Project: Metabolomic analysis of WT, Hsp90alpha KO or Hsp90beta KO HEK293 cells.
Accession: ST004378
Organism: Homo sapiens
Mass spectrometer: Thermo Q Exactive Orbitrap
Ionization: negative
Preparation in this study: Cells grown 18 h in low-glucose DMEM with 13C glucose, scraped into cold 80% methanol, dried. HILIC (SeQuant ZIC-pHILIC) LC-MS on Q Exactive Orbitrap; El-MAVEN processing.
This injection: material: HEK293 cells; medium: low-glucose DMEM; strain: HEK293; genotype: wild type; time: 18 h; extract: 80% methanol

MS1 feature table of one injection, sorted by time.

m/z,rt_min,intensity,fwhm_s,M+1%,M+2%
232.020,8.44,9.9e4,16,-,-
379.074,8.44,7.8e4,9,-,-
187.109,8.44,6.4e4,16,-,-
113.989,8.44,5.4e4,132,-,-
131.010,8.44,5.1e4,7,-,-
245.971,8.44,3.7e4,7,-,-
314.023,8.44,3.0e4,6,-,-
440.165,8.46,6.0e4,7,-,-
134.895,8.46,5.6e4,10,-,-
316.117,8.46,4.9e4,20,-,-
374.044,8.46,4.3e4,7,-,-
267.997,8.46,4.0e4,10,-,-
98.967,8.46,3.4e4,10,-,-
155.108,8.46,3.1e4,107,-,-
289.141,8.48,3.3e5,11,12,-
155.002,8.50,3.5e5,14,-,-
307.151,8.50,8.5e4,21,-,-
371.143,8.50,6.0e4,6,-,-
305.023,8.50,3.6e4,11,-,-
180.034,8.53,2.8e5,20,-,-
206.103,8.53,8.5e4,11,-,-
158.910,8.53,6.6e4,15,-,-
196.075,8.55,1.4e5,13,-,-
302.122,8.55,1.1e5,10,-,-
338.109,8.55,8.1e4,11,-,-
218.140,8.55,4.5e4,10,-,-
215.994,8.55,3.6e4,23,-,-
219.098,8.55,3.1e4,19,-,-
378.108,8.55,3.0e4,6,-,-
118.970,8.55,3.0e4,13,-,-
198.071,8.55,3.0e4,10,-,-
122.025,8.57,1.5e5,11,-,-
223.093,8.57,6.5e4,13,-,-
204.124,8.57,5.7e4,12,-,-
209.067,8.57,3.7e4,13,-,-
177.092,8.57,3.7e4,27,-,-
314.119,8.59,1.1e5,13,-,-
423.175,8.59,8.6e4,11,-,-
413.094,8.59,8.1e4,13,-,-
492.196,8.59,5.5e4,11,-,-
272.062,8.59,4.0e4,11,-,-
166.994,8.59,3.4e4,60,-,-
341.172,8.61,3.7e5,13,19,-
281.108,8.61,1.5e5,9,-,-
245.043,8.61,4.8e4,12,-,-
97.029,8.61,4.2e4,78,-,-
167.010,8.61,3.8e4,119,-,-
88.012,8.61,3.1e4,31,-,-
269.212,8.61,3.0e4,15,-,-
343.187,8.63,2.4e5,7,15,-
263.097,8.63,2.0e5,11,-,-
185.057,8.63,7.9e4,38,-,-
412.209,8.63,7.5e4,6,-,-
346.162,8.63,7.1e4,6,-,-
544.227,8.63,7.0e4,10,-,-
261.059,8.63,5.0e4,22,-,-
399.130,8.63,5.0e4,11,-,-
105.038,8.63,3.4e4,6,-,-
180.060,8.65,2.1e5,15,-,-
221.053,8.65,1.2e5,23,-,-
319.143,8.65,1.2e5,7,-,-
180.087,8.65,6.8e4,16,-,-
522.245,8.65,6.0e4,7,-,-
119.030,8.65,5.4e4,7,-,-
225.055,8.65,5.2e4,20,-,-
534.147,8.65,5.1e4,15,-,-
167.066,8.65,3.5e4,26,-,-
180.003,8.65,3.1e4,14,-,-
460.112,8.65,2.9e4,10,-,-
360.130,8.67,3.6e5,12,-,-
464.240,8.67,2.1e5,7,22,-
242.052,8.67,2.0e5,18,-,-
361.142,8.67,1.6e5,10,-,-
185.076,8.67,1.4e5,18,-,-
325.177,8.67,9.9e4,12,-,-
399.096,8.67,9.5e4,12,-,-
284.145,8.67,7.5e4,12,-,-
430.219,8.67,7.3e4,7,-,-
356.120,8.67,6.6e4,21,-,-
407.077,8.67,5.8e4,15,-,-
173.118,8.67,5.2e4,70,-,-
366.150,8.67,4.7e4,11,-,-
140.024,8.67,3.6e4,37,-,-
114.003,8.67,3.5e4,85,-,-
248.072,8.67,3.4e4,15,-,-
156.001,8.67,3.4e4,28,-,-
74.025,8.69,3.1e5,23,-,-
265.044,8.69,2.8e5,13,10,-
122.025,8.69,1.6e5,5,-,-
163.040,8.69,1.5e5,17,-,-
586.181,8.69,8.9e4,10,-,-
580.163,8.69,6.5e4,11,-,-
541.112,8.69,5.4e4,17,-,-
407.060,8.69,5.2e4,16,-,-
225.062,8.69,4.8e4,28,-,-
101.036,8.69,3.6e4,104,-,-
269.249,8.69,3.0e4,62,-,-
238.025,8.71,3.2e5,21,11,38
405.104,8.71,2.1e5,16,20,-
459.109,8.71,1.2e5,12,-,-
